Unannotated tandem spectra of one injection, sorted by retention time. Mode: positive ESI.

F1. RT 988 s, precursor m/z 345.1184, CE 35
#mz;norm. int.
166.1979;16
185.1540;21
231.0595;34
249.0802;32
285.1179;25
291.2216;19
301.2482;33
327.0190;94
330.2321;100
336.7445;31

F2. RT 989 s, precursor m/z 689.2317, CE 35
#mz;norm. int.
380.1884;28
527.2491;20
561.0848;24
578.3497;12
590.2533;20
600.5128;11
618.3345;45
661.7563;11
671.2878;65
672.2676;100

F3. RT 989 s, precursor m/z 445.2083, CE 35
#mz;norm. int.
152.1244;32
169.1777;82
170.1058;51
289.2157;11
307.0428;16
409.3826;21
410.2981;24
427.2316;100
428.0849;35
435.7564;21

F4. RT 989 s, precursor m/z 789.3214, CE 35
#mz;norm. int.
440.2134;31
480.1339;32
483.7026;75
528.0166;30
557.3730;43
561.2516;33
654.4070;100
673.4886;46
771.4628;85
772.5264;84

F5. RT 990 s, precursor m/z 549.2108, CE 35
#mz;norm. int.
188.1257;47
205.1583;100
530.9882;24

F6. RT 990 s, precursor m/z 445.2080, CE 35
#mz;norm. int.
152.1448;36
169.1147;70
170.1760;57
187.1795;9
289.1201;9
306.0657;9
400.3398;7
427.2387;100
428.2646;36
435.7766;13

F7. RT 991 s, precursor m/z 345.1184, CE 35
#mz;norm. int.
163.1907;12
166.0660;15
263.2111;27
264.1700;11
285.0411;12
327.2007;100
328.1150;12
330.1386;43
335.9880;42
336.8250;36

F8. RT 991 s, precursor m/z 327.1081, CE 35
#mz;norm. int.
147.1055;29
165.1375;49
214.9402;8
233.1227;8
238.8876;15
251.0117;32
284.1115;15
300.6997;11
309.2431;27
317.8769;100

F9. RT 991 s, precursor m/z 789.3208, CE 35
#mz;norm. int.
317.2058;50
439.5214;39
473.9464;47
488.2204;72
498.3062;38
553.3898;100
570.5125;44
580.6754;54
743.9814;78
780.5961;62

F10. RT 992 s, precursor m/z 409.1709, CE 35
#mz;norm. int.
123.1231;14
201.1997;32
247.1580;100
298.3260;18
335.2940;24
349.2374;13
353.9610;41
359.8383;22
391.3014;69
400.1443;24

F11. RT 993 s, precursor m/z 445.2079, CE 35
#mz;norm. int.
152.1646;37
169.1349;62
170.0821;72
289.0047;8
316.0249;8
409.4217;13
410.1727;8
427.1658;100
428.1981;36
435.9577;15

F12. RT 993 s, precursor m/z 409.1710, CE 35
#mz;norm. int.
203.0122;27
222.2552;28
247.0918;22
310.2950;36
335.2671;24
354.1170;100
365.1980;40
391.0473;93
397.1151;33
400.0312;64

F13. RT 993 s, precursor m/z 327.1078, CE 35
#mz;norm. int.
147.1453;24
163.0550;13
165.1711;51
250.9786;57
270.3105;16
284.0702;12
303.3199;25
309.1387;50
310.2487;12
317.9094;100

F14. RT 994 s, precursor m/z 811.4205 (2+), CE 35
#mz;norm. int.
680.2093;47
681.0167;18
722.7982;14
736.7339;100
737.4479;34
788.5318;22
793.9257;11
1066.4082;9
1164.5503;10
1165.5256;18

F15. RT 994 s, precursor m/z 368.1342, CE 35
#mz;norm. int.
187.0365;30
206.1195;15
313.8223;11
324.2540;100
327.2258;82
345.1774;14
350.1805;54
351.1566;13
353.4384;17
358.9363;20

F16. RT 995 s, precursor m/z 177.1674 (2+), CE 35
#mz;norm. int.
151.1272;17
168.6683;100
203.3272;32

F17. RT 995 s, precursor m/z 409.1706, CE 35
#mz;norm. int.
206.9816;36
222.1325;69
257.9042;47
293.3284;34
310.2400;100
326.2275;33
353.9289;39
354.9220;38
367.2868;41
391.1568;84

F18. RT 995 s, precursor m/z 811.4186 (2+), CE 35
#mz;norm. int.
666.4974;12
680.3831;57
723.0635;13
736.7795;100
737.4811;35
788.2884;13
788.9395;10
794.0087;10
1164.6123;9
1165.5732;16

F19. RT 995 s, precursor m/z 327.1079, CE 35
#mz;norm. int.
147.1056;26
163.0528;17
165.1391;35
175.0850;19
250.9253;100
283.0990;17
284.0370;22
309.0927;51
310.0852;15
317.9058;74

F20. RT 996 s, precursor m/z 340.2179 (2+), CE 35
#mz;norm. int.
168.7508;17
177.1876;100
311.3702;28
322.1736;32
323.3489;10
330.8855;75
332.7791;10
353.4565;15
417.7187;25
452.5071;10

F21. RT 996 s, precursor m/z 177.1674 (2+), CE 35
#mz;norm. int.
151.0871;18
168.6866;100
203.2117;27

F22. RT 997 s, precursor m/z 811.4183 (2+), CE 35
#mz;norm. int.
666.2699;15
680.2341;53
680.9759;16
723.0728;22
736.7321;100
737.4123;38
788.4809;24
1164.6554;11
1165.5872;21
1222.4182;11

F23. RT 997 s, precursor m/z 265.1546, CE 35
#mz;norm. int.
114.1276;11
115.1024;8
152.1192;7
177.1874;65
206.1197;17
248.1525;100

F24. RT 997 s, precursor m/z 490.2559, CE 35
#mz;norm. int.
165.1172;6
222.1562;100
234.2014;6
238.2005;7
239.1130;16
293.2380;76
310.2335;98
472.2444;52
473.3108;8

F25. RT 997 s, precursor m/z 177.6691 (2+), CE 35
#mz;norm. int.
151.1058;15
168.7781;100
203.2491;23

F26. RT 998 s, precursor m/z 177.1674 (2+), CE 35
#mz;norm. int.
151.0997;17
168.7067;100
203.1793;28

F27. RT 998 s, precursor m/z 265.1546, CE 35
#mz;norm. int.
114.1205;13
115.1159;7
152.1653;7
177.0687;64
206.1049;17
248.1905;100

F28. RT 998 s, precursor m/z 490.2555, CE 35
#mz;norm. int.
165.0818;6
222.1498;100
234.1494;7
239.1797;20
293.2978;69
310.2530;81
472.2343;39
473.2404;12

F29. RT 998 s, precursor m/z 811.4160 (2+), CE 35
#mz;norm. int.
666.1838;8
680.1981;37
680.9396;10
722.7737;8
736.9224;100
737.9094;7
788.2905;11
789.0396;10
1164.5830;8
1165.5105;15

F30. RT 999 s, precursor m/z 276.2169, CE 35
#mz;norm. int.
258.2455;100

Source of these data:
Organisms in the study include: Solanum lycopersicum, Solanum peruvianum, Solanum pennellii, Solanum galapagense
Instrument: LTQ-FT (Thermo Fisher Scientific)
Sample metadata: cultivar: LA0716; tissue: fruit; organism: Solanum pennellii
Title: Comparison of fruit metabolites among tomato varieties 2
